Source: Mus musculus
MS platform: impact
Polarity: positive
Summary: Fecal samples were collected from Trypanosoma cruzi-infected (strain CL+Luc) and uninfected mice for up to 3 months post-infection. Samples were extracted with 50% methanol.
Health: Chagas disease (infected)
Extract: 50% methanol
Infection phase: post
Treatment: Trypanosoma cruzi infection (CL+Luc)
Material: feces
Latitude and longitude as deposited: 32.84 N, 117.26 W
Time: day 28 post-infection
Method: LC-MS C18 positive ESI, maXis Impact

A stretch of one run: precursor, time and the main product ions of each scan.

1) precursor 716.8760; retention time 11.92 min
715.231		55
714.979		80
714.728		100
714.478		67
679.457		37
467.311		50
447.293		39
438.288		40
175.137		41
117.095		44

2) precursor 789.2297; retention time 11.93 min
725.827		78
725.497		98
525.351		62
505.334		64
504.331		100
496.332		85
446.290		77
438.292		65
417.270		68
87.049		63

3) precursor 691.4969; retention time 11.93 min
689.707		50
689.458		100
689.209		99
688.958		66
620.411		39
577.381		50
461.292		43
439.276		44
175.136		41
117.095		41

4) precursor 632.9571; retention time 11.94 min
631.404		85
511.337		66
505.333		53
496.330		55
489.323		56
467.309		78
447.290		65
438.289		78
402.264		60
226.955		100

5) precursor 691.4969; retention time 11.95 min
689.455		100
689.210		83
642.428		38
533.346		44
446.289		47
439.280		40
133.090		40
117.096		88
115.079		50
89.065		38

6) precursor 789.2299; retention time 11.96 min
725.832		70
695.451		53
496.333		94
475.309		72
467.313		63
447.297		55
446.291		100
409.268		58
388.247		58
117.096		68

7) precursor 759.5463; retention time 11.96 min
563.377		80
489.325		86
467.307		92
460.304		83
438.291		100
431.285		87
409.269		92
380.250		85
175.137		80
117.097		100

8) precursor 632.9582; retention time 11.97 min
631.398		74
554.372		78
547.367		70
525.855		63
518.341		73
438.289		71
431.281		93
226.956		100
158.970		61
117.095		73

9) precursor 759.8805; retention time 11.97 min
547.365		82
518.347		86
496.334		74
489.321		81
467.314		92
460.303		87
438.291		100
409.270		79
402.260		74
117.096		90

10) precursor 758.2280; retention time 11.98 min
679.462		73
525.355		74
489.324		75
467.312		82
460.306		100
447.294		78
431.284		85
402.261		72
175.137		79
117.096		72

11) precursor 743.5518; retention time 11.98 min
741.175		26
740.843		64
740.511		100
740.176		65
737.499		16
726.170		36
725.837		56
725.499		66
447.292		22
438.293		18

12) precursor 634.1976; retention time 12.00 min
525.354		88
518.344		58
496.331		100
438.294		69
431.281		64
409.265		82
402.263		54
380.249		72
226.955		100
158.968		63
